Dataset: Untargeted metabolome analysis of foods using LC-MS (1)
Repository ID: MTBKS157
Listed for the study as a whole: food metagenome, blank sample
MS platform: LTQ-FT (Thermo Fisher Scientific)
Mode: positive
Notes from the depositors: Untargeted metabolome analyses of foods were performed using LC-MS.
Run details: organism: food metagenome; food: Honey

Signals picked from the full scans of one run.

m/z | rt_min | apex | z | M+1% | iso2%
278.123 | 11.26 | 1.3e5 | - | - | -
934.325 | 11.26 | 1.2e5 | 1 | 40 | -
1285.443 | 11.26 | 1.2e5 | 1 | 54 | -
1096.379 | 11.26 | 9.4e4 | 1 | 42 | 16
799.283 | 11.28 | 6.6e5 | 1 | 26 | 6
961.336 | 11.28 | 2.1e5 | 1 | 36 | 10
559.127 | 11.28 | 1.1e5 | 1 | 21 | -
653.225 | 11.31 | 1.9e5 | 1 | 26 | -
1209.356 | 11.31 | 9.5e4 | 1 | 47 | 29
637.229 | 11.33 | 1.9e6 | 1 | 22 | 3
543.132 | 11.33 | 7.2e5 | 1 | 16 | 7
610.219 | 11.33 | 6.0e5 | 1 | 20 | 4
580.208 | 11.33 | 2.1e5 | 1 | 17 | 6
505.176 | 11.33 | 1.4e5 | - | - | -
1333.454 | 11.33 | 1.2e5 | 1 | 57 | 24
266.123 | 11.33 | 9.1e4 | - | - | -
1171.400 | 11.36 | 3.4e5 | 1 | 62 | 21
1047.302 | 11.36 | 2.6e5 | 1 | 45 | 13
522.203 | 11.36 | 1.7e5 | 1 | 19 | -
1141.400 | 11.36 | 1.5e5 | 1 | 44 | 14
1114.389 | 11.36 | 1.1e5 | 1 | 44 | -
651.245 | 11.40 | 4.2e5 | 1 | 24 | -
295.114 | 11.40 | 1.8e5 | 1 | 9 | -
608.240 | 11.40 | 1.2e5 | 1 | 24 | -
1025.341 | 11.40 | 1.1e5 | 1 | 50 | -
765.207 | 11.40 | 1.0e5 | 1 | 32 | -
1007.331 | 11.40 | 9.4e4 | 1 | 38 | -
1009.344 | 11.42 | 2.0e6 | 1 | 33 | 10
638.214 | 11.42 | 3.4e5 | 1 | 23 | 6
1098.394 | 11.42 | 9.2e4 | 1 | 48 | -
594.224 | 11.45 | 4.8e5 | 1 | 25 | 5
624.235 | 11.45 | 1.3e5 | 1 | 22 | -
420.163 | 11.45 | 1.3e5 | 1 | 15 | -
885.249 | 11.45 | 1.1e5 | 1 | 32 | -
448.166 | 11.45 | 1.1e5 | 1 | 18 | -
863.288 | 11.45 | 9.6e4 | 1 | 30 | -
829.282 | 11.48 | 1.1e6 | 1 | 26 | 8
811.271 | 11.48 | 4.7e5 | 1 | 31 | 9
475.177 | 11.48 | 2.0e5 | 1 | 16 | -
603.153 | 11.48 | 1.8e5 | - | - | -
476.161 | 11.48 | 1.7e5 | 1 | 16 | -
489.193 | 11.48 | 9.3e4 | 1 | 21 | -
847.291 | 11.51 | 2.2e6 | 1 | 27 | 8
309.129 | 11.51 | 8.7e4 | - | - | -
432.171 | 11.54 | 5.5e5 | 1 | 13 | -
258.110 | 11.57 | 3.4e5 | 1 | 9 | -
462.182 | 11.57 | 2.0e5 | 1 | 16 | -
490.177 | 11.57 | 2.0e5 | 1 | 16 | -
783.218 | 11.57 | 8.7e4 | 1 | 29 | -
685.217 | 11.59 | 2.8e5 | 1 | 29 | 7
381.079 | 11.59 | 2.5e5 | 1 | 14 | 7
441.100 | 11.59 | 1.9e5 | 1 | 12 | -
360.150 | 11.59 | 1.3e5 | 1 | 13 | -
683.225 | 11.59 | 1.1e5 | 1 | 31 | -
701.235 | 11.59 | 9.6e4 | 1 | 30 | -
685.237 | 11.62 | 9.1e6 | 1 | 18 | 4
667.207 | 11.62 | 1.4e5 | 1 | 21 | -
667.227 | 11.65 | 2.6e6 | 1 | 19 | 4
523.187 | 11.68 | 1.2e5 | 1 | 19 | -
343.123 | 11.77 | 4.2e5 | - | - | -
289.092 | 11.86 | 9.0e4 | 1 | 12 | -
289.091 | 12.01 | 1.1e5 | 1 | 14 | -
307.102 | 12.38 | 1.4e5 | - | - | -
296.134 | 12.41 | 1.7e5 | 1 | 18 | -
458.187 | 12.58 | 2.0e5 | - | - | -
690.520 | 12.58 | 1.5e5 | - | - | -
452.148 | 12.58 | 9.7e4 | - | - | -
439.144 | 12.58 | 8.4e4 | - | - | -
289.092 | 12.60 | 2.9e5 | 1 | 15 | -
327.117 | 12.60 | 1.2e5 | - | - | -
613.811 | 12.63 | 1.4e5 | - | - | -
427.144 | 12.65 | 3.4e6 | 1 | 13 | 2
589.198 | 12.65 | 1.6e6 | 1 | 20 | -
619.208 | 12.65 | 7.6e5 | 1 | 25 | -
471.171 | 12.65 | 5.6e5 | 1 | 16 | -
441.160 | 12.65 | 3.5e5 | 1 | 18 | -
607.208 | 12.65 | 3.4e5 | - | - | -
309.118 | 12.65 | 2.8e5 | - | - | -
278.123 | 12.65 | 2.7e5 | - | - | -
295.102 | 12.65 | 2.5e5 | - | - | -
553.177 | 12.65 | 2.5e5 | - | - | -
690.531 | 12.65 | 2.3e5 | - | - | -
613.805 | 12.65 | 2.1e5 | - | - | -
789.177 | 12.65 | 1.7e5 | - | - | -
391.123 | 12.65 | 1.6e5 | - | - | -
489.182 | 12.65 | 1.4e5 | - | - | -
552.428 | 12.65 | 1.4e5 | - | - | -
411.150 | 12.65 | 1.4e5 | - | - | -
1381.015 | 12.65 | 1.2e5 | - | - | -
637.219 | 12.65 | 1.1e5 | - | - | -
691.229 | 12.65 | 1.1e5 | - | - | -
424.946 | 12.65 | 1.0e5 | - | - | -
394.593 | 12.65 | 9.3e4 | - | - | -
602.229 | 12.65 | 9.1e4 | - | - | -
460.357 | 12.65 | 8.5e4 | - | - | -
457.155 | 12.68 | 1.4e6 | 1 | 17 | 3
296.134 | 12.68 | 9.2e5 | 1 | 8 | -
529.176 | 12.68 | 5.8e5 | 1 | 20 | -
631.208 | 12.68 | 5.4e5 | 1 | 20 | -
559.187 | 12.68 | 5.0e5 | 1 | 21 | -
541.176 | 12.68 | 4.3e5 | 1 | 27 | -
417.139 | 12.68 | 3.8e5 | 1 | 17 | -
543.192 | 12.68 | 3.7e5 | 1 | 20 | -
613.198 | 12.68 | 3.5e5 | 1 | 31 | -
439.145 | 12.68 | 3.5e5 | 1 | 13 | -
517.176 | 12.68 | 3.3e5 | 1 | 18 | 23
397.134 | 12.68 | 3.1e5 | 1 | 19 | 22
571.187 | 12.68 | 3.1e5 | - | - | -
603.213 | 12.68 | 3.0e5 | - | - | -
499.166 | 12.68 | 3.0e5 | 1 | 24 | -
475.166 | 12.68 | 2.5e5 | - | - | -
409.134 | 12.68 | 2.5e5 | 1 | 24 | -
445.155 | 12.68 | 2.4e5 | - | - | -
452.148 | 12.68 | 2.3e5 | - | - | -
511.166 | 12.68 | 2.2e5 | 1 | 18 | -
453.160 | 12.68 | 2.2e5 | - | - | -
633.224 | 12.68 | 2.2e5 | - | - | -
405.139 | 12.68 | 2.1e5 | - | - | -
513.181 | 12.68 | 1.9e5 | - | - | -
525.182 | 12.68 | 1.9e5 | - | - | -
501.181 | 12.68 | 1.8e5 | 1 | 28 | -
423.150 | 12.68 | 1.8e5 | - | - | -
597.203 | 12.68 | 1.7e5 | - | - | -
585.203 | 12.68 | 1.7e5 | - | - | -
379.123 | 12.68 | 1.6e5 | - | - | -
435.150 | 12.68 | 1.6e5 | - | - | -
567.192 | 12.68 | 1.6e5 | - | - | -
601.198 | 12.68 | 1.5e5 | 1 | 26 | -
421.134 | 12.68 | 1.4e5 | - | - | -
483.171 | 12.68 | 1.4e5 | - | - | -
613.798 | 12.68 | 1.4e5 | - | - | -
523.166 | 12.68 | 1.4e5 | - | - | -
507.171 | 12.68 | 1.3e5 | - | - | -
573.203 | 12.68 | 1.3e5 | - | - | -
595.187 | 12.68 | 1.3e5 | - | - | -
583.187 | 12.68 | 1.3e5 | - | - | -
481.155 | 12.68 | 1.2e5 | - | - | -
615.213 | 12.68 | 1.2e5 | - | - | -
535.187 | 12.68 | 1.2e5 | - | - | -
349.113 | 12.68 | 1.1e5 | - | - | -
273.097 | 12.68 | 1.1e5 | - | - | -
495.171 | 12.68 | 1.1e5 | - | - | -
308.105 | 12.68 | 1.1e5 | - | - | -
487.175 | 12.68 | 1.1e5 | - | - | -
555.192 | 12.68 | 1.1e5 | - | - | -
217.071 | 12.68 | 1.0e5 | - | - | -
361.113 | 12.68 | 9.7e4 | - | - | -
363.129 | 12.68 | 9.6e4 | - | - | -
552.421 | 12.68 | 9.5e4 | - | - | -
381.139 | 12.68 | 9.4e4 | - | - | -
537.182 | 12.68 | 8.9e4 | - | - | -
279.107 | 12.68 | 8.7e4 | - | - | -
394.588 | 12.68 | 8.5e4 | - | - | -
920.710 | 12.68 | 8.3e4 | - | - | -
459.171 | 12.68 | 8.0e4 | - | - | -
547.187 | 12.71 | 7.3e5 | 1 | 16 | 16
561.202 | 12.71 | 5.4e5 | 1 | 18 | 6
289.092 | 12.71 | 4.5e5 | 1 | 18 | -
531.192 | 12.71 | 2.3e5 | - | - | -
385.134 | 12.71 | 1.5e5 | - | - | -
399.150 | 12.71 | 1.5e5 | - | - | -
338.144 | 12.71 | 1.4e5 | - | - | -
355.123 | 12.71 | 1.3e5 | - | - | -
577.198 | 12.74 | 2.8e5 | 1 | 23 | -
552.435 | 12.74 | 1.2e5 | - | - | -
337.113 | 12.74 | 1.1e5 | - | - | -
613.829 | 12.76 | 2.1e5 | - | - | -
277.091 | 12.76 | 8.7e4 | - | - | -
265.092 | 12.79 | 2.3e5 | - | - | -
440.176 | 12.81 | 2.3e5 | - | - | -
690.545 | 12.81 | 2.0e5 | - | - | -
327.117 | 12.81 | 1.9e5 | - | - | -
789.190 | 12.81 | 1.4e5 | - | - | -
613.846 | 12.81 | 1.1e5 | - | - | -
385.134 | 12.81 | 9.7e4 | - | - | -
394.607 | 12.84 | 8.1e4 | - | - | -
424.962 | 12.84 | 8.1e4 | - | - | -
421.134 | 12.86 | 9.1e4 | - | - | -
289.092 | 12.89 | 5.3e5 | - | - | -
613.814 | 12.91 | 1.9e5 | - | - | -
789.181 | 12.91 | 1.6e5 | - | - | -
394.599 | 12.91 | 1.2e5 | - | - | -
259.081 | 12.94 | 8.6e4 | - | - | -
325.107 | 12.97 | 3.2e5 | 1 | 21 | -
327.117 | 12.97 | 2.7e5 | - | - | -
690.574 | 12.97 | 2.3e5 | - | - | -
973.325 | 12.97 | 1.6e5 | 1 | 55 | -
789.223 | 12.97 | 1.6e5 | - | - | -
278.123 | 12.97 | 9.6e4 | - | - | -
296.134 | 12.99 | 5.4e5 | - | - | -
440.176 | 12.99 | 2.2e5 | 1 | 18 | -
458.187 | 12.99 | 2.1e5 | 1 | 21 | -
789.206 | 12.99 | 2.1e5 | - | - | -
325.101 | 12.99 | 1.1e5 | - | - | -
487.165 | 13.01 | 1.7e7 | 1 | 15 | 2
505.176 | 13.01 | 8.5e6 | 1 | 16 | 3
649.218 | 13.01 | 4.8e6 | 1 | 24 | 5
469.155 | 13.01 | 2.6e6 | 1 | 18 | 3
451.144 | 13.01 | 1.3e6 | 1 | 17 | -
295.102 | 13.01 | 4.3e5 | - | - | -
811.272 | 13.01 | 4.1e5 | 1 | 30 | -
397.134 | 13.01 | 3.2e5 | - | - | -
433.134 | 13.01 | 2.9e5 | - | - | -
445.155 | 13.01 | 2.6e5 | - | - | -
499.166 | 13.01 | 2.4e5 | - | - | -
417.139 | 13.01 | 2.4e5 | - | - | -
475.166 | 13.01 | 2.3e5 | - | - | -
471.171 | 13.01 | 2.0e5 | - | - | -
552.442 | 13.01 | 1.9e5 | - | - | -
458.159 | 13.01 | 1.7e5 | - | - | -
453.160 | 13.01 | 1.5e5 | - | - | -
391.123 | 13.01 | 1.2e5 | - | - | -
421.134 | 13.01 | 1.2e5 | - | - | -
535.187 | 13.01 | 1.0e5 | - | - | -
620.212 | 13.01 | 1.0e5 | - | - | -
502.229 | 13.01 | 1.0e5 | - | - | -
298.149 | 13.01 | 9.8e4 | - | - | -
495.171 | 13.01 | 9.7e4 | - | - | -
503.160 | 13.01 | 9.5e4 | - | - | -
530.180 | 13.01 | 9.5e4 | - | - | -
337.113 | 13.01 | 9.1e4 | - | - | -
485.150 | 13.01 | 8.9e4 | - | - | -
427.137 | 13.01 | 8.5e4 | - | - | -
597.202 | 13.01 | 8.0e4 | - | - | -
343.123 | 13.04 | 6.7e5 | 1 | 11 | -
562.949 | 13.04 | 3.1e5 | - | - | -
517.716 | 13.04 | 2.8e5 | - | - | -
517.176 | 13.04 | 2.7e5 | 1 | 21 | 16
367.123 | 13.04 | 2.6e5 | 1 | 17 | -
959.676 | 13.04 | 2.4e5 | - | - | -
563.830 | 13.04 | 2.2e5 | - | - | -
394.618 | 13.04 | 2.0e5 | - | - | -
409.134 | 13.04 | 1.9e5 | - | - | -
271.081 | 13.04 | 1.9e5 | - | - | -
571.186 | 13.04 | 1.9e5 | - | - | -
355.123 | 13.04 | 1.8e5 | - | - | -
415.144 | 13.04 | 1.7e5 | - | - | -
507.192 | 13.04 | 1.7e5 | - | - | -
441.160 | 13.04 | 1.6e5 | - | - | -
603.213 | 13.04 | 1.6e5 | - | - | -
379.123 | 13.04 | 1.4e5 | - | - | -
309.118 | 13.04 | 1.4e5 | - | - | -
405.139 | 13.04 | 1.3e5 | - | - | -
515.160 | 13.04 | 1.2e5 | - | - | -
483.069 | 13.04 | 1.2e5 | - | - | -
520.460 | 13.04 | 1.2e5 | 2 | 55 | -
501.181 | 13.04 | 1.2e5 | - | - | -
482.099 | 13.04 | 1.1e5 | - | - | -
1353.985 | 13.04 | 1.1e5 | - | - | -
669.235 | 13.04 | 1.1e5 | - | - | -
573.202 | 13.04 | 1.0e5 | - | - | -
291.107 | 13.04 | 1.0e5 | - | - | -
349.112 | 13.04 | 1.0e5 | - | - | -
519.709 | 13.04 | 9.9e4 | - | - | -
520.335 | 13.04 | 9.4e4 | - | - | -
361.113 | 13.04 | 9.2e4 | - | - | -
277.092 | 13.04 | 9.0e4 | - | - | -
577.197 | 13.06 | 3.4e5 | 1 | 23 | -
962.241 | 13.06 | 3.3e5 | - | - | -
964.819 | 13.06 | 3.3e5 | - | - | -
613.837 | 13.06 | 3.2e5 | - | - | -
1127.627 | 13.06 | 2.1e5 | - | - | -
560.320 | 13.06 | 1.9e5 | - | - | -
385.134 | 13.06 | 1.8e5 | - | - | -
1125.864 | 13.06 | 1.6e5 | - | - | -
399.150 | 13.06 | 1.6e5 | - | - | -
966.114 | 13.06 | 1.4e5 | - | - | -
308.105 | 13.06 | 1.4e5 | - | - | -
480.491 | 13.06 | 1.3e5 | - | - | -
520.711 | 13.06 | 1.3e5 | - | - | -
621.223 | 13.06 | 1.2e5 | 1 | 25 | -
1348.910 | 13.06 | 1.2e5 | - | - | -
674.480 | 13.06 | 1.2e5 | - | - | -
548.190 | 13.06 | 1.1e5 | - | - | -
453.160 | 13.06 | 1.0e5 | - | - | -
460.202 | 13.06 | 1.0e5 | - | - | -
384.150 | 13.06 | 9.9e4 | - | - | -
504.192 | 13.06 | 9.6e4 | - | - | -
505.152 | 13.06 | 8.5e4 | - | - | -
339.128 | 13.06 | 8.4e4 | - | - | -
289.092 | 13.09 | 8.6e5 | - | - | -
690.566 | 13.09 | 3.3e5 | - | - | -
789.216 | 13.09 | 2.5e5 | - | - | -
552.458 | 13.09 | 2.3e5 | - | - | -
424.971 | 13.09 | 1.8e5 | - | - | -
1381.086 | 13.09 | 1.6e5 | - | - | -
460.385 | 13.09 | 1.4e5 | - | - | -
920.744 | 13.09 | 1.4e5 | - | - | -
502.236 | 13.09 | 1.3e5 | - | - | -
297.118 | 13.09 | 1.2e5 | - | - | -
279.107 | 13.09 | 1.1e5 | - | - | -
487.144 | 13.09 | 1.1e5 | - | - | -
665.214 | 13.09 | 1.0e5 | - | - | -
517.344 | 13.09 | 9.7e4 | - | - | -
517.964 | 13.09 | 9.6e4 | - | - | -
442.192 | 13.09 | 9.3e4 | - | - | -
273.097 | 13.09 | 8.1e4 | - | - | -
750.200 | 13.11 | 2.6e5 | - | - | -
561.194 | 13.11 | 2.6e5 | - | - | -
747.087 | 13.11 | 2.2e5 | - | - | -
748.640 | 13.11 | 2.2e5 | - | - | -
841.123 | 13.11 | 1.6e5 | - | - | -
671.963 | 13.11 | 1.3e5 | - | - | -
1104.885 | 13.11 | 1.2e5 | - | - | -
271.079 | 13.11 | 8.6e4 | - | - | -
751.766 | 13.11 | 8.4e4 | - | - | -
261.097 | 13.11 | 8.4e4 | - | - | -
441.160 | 13.11 | 8.4e4 | - | - | -
283.102 | 13.11 | 8.0e4 | - | - | -
325.112 | 13.13 | 2.8e7 | 1 | 8 | 1
307.102 | 13.13 | 1.1e6 | 1 | 14 | -
690.552 | 13.13 | 3.1e5 | - | - | -
613.823 | 13.13 | 2.7e5 | - | - | -
789.192 | 13.13 | 1.9e5 | - | - | -
428.148 | 13.13 | 1.8e5 | - | - | -
424.957 | 13.13 | 1.7e5 | - | - | -
394.603 | 13.13 | 1.6e5 | - | - | -
247.081 | 13.13 | 1.3e5 | - | - | -
460.370 | 13.13 | 1.3e5 | - | - | -
651.225 | 13.13 | 1.1e5 | - | - | -
511.165 | 13.13 | 1.0e5 | - | - | -
277.092 | 13.13 | 1.0e5 | - | - | -
665.212 | 13.13 | 9.9e4 | - | - | -
325.107 | 13.16 | 4.0e5 | - | - | -
325.117 | 13.16 | 3.1e5 | 1 | 18 | -
325.101 | 13.16 | 1.5e5 | 1 | 30 | 19
280.139 | 13.16 | 1.5e5 | - | - | -
552.468 | 13.16 | 1.3e5 | - | - | -
259.081 | 13.16 | 1.2e5 | - | - | -
355.123 | 13.16 | 1.1e5 | - | - | -
342.139 | 13.16 | 1.0e5 | - | - | -
243.086 | 13.16 | 8.3e4 | - | - | -
204.087 | 13.18 | 2.8e5 | - | - | -
394.614 | 13.18 | 1.7e5 | - | - | -
353.108 | 13.18 | 9.6e4 | - | - | -
460.202 | 13.21 | 2.8e5 | - | - | -
298.149 | 13.21 | 2.7e5 | - | - | -
204.086 | 13.21 | 2.2e5 | 1 | 19 | -
622.255 | 13.21 | 1.4e5 | - | - | -
840.142 | 13.21 | 8.6e4 | - | - | -
265.092 | 13.24 | 3.9e5 | - | - | -
325.115 | 13.24 | 1.6e5 | - | - | -
367.123 | 13.24 | 1.5e5 | - | - | -
292.102 | 13.24 | 1.2e5 | - | - | -
439.144 | 13.24 | 1.0e5 | - | - | -
458.158 | 13.24 | 9.0e4 | - | - | -
522.202 | 13.24 | 9.0e4 | - | - | -
613.845 | 13.26 | 3.1e5 | - | - | -
673.219 | 13.26 | 2.2e5 | - | - | -
442.192 | 13.26 | 1.4e5 | - | - | -
611.604 | 13.26 | 8.7e4 | - | - | -
690.578 | 13.29 | 2.2e5 | - | - | -
529.176 | 13.29 | 1.5e5 | - | - | -
325.101 | 13.29 | 1.4e5 | - | - | -
279.107 | 13.29 | 1.1e5 | - | - | -
360.150 | 13.29 | 8.2e4 | - | - | -
298.149 | 13.31 | 2.5e5 | - | - | -
290.095 | 13.31 | 1.3e5 | - | - | -
445.155 | 13.31 | 1.1e5 | - | - | -
522.202 | 13.31 | 8.4e4 | - | - | -
415.123 | 13.31 | 8.2e4 | - | - | -
342.139 | 13.31 | 8.0e4 | - | - | -
613.826 | 13.34 | 2.8e5 | - | - | -
789.196 | 13.34 | 2.3e5 | - | - | -
204.086 | 13.36 | 3.0e5 | - | - | -
552.440 | 13.36 | 1.8e5 | - | - | -
920.725 | 13.36 | 1.1e5 | - | - | -
310.149 | 13.36 | 1.1e5 | - | - | -
265.092 | 13.38 | 3.4e5 | - | - | -
292.102 | 13.38 | 2.5e5 | - | - | -
397.134 | 13.38 | 1.6e5 | - | - | -
561.202 | 13.38 | 8.5e4 | - | - | -
360.150 | 13.38 | 8.5e4 | - | - | -
355.123 | 13.38 | 8.1e4 | - | - | -
690.555 | 13.41 | 3.2e5 | - | - | -
552.448 | 13.43 | 2.1e5 | - | - | -
235.081 | 13.43 | 1.0e5 | - | - | -
337.076 | 13.46 | 1.1e5 | - | - | -
204.087 | 13.48 | 3.0e5 | - | - | -
327.117 | 13.48 | 2.6e5 | - | - | -
424.967 | 13.48 | 1.5e5 | - | - | -
436.145 | 13.48 | 1.5e5 | - | - | -
308.105 | 13.48 | 9.8e4 | - | - | -
499.129 | 13.48 | 9.8e4 | - | - | -
385.134 | 13.48 | 9.7e4 | - | - | -
421.181 | 13.50 | 1.8e5 | - | - | -
274.092 | 13.50 | 1.4e5 | - | - | -
384.150 | 13.50 | 1.3e5 | - | - | -
560.757 | 13.50 | 1.3e5 | - | - | -
367.135 | 13.50 | 9.8e4 | - | - | -
330.154 | 13.50 | 9.8e4 | - | - | -
344.134 | 13.52 | 2.7e6 | 1 | 13 | -
506.186 | 13.52 | 1.1e6 | 1 | 25 | -
536.161 | 13.52 | 6.0e5 | 1 | 21 | -
268.104 | 13.52 | 2.7e5 | - | - | -
596.218 | 13.52 | 2.5e5 | - | - | -
1120.609 | 13.52 | 2.3e5 | - | - | -
430.157 | 13.52 | 2.0e5 | - | - | -
1122.355 | 13.52 | 1.9e5 | - | - | -
342.154 | 13.52 | 1.8e5 | - | - | -
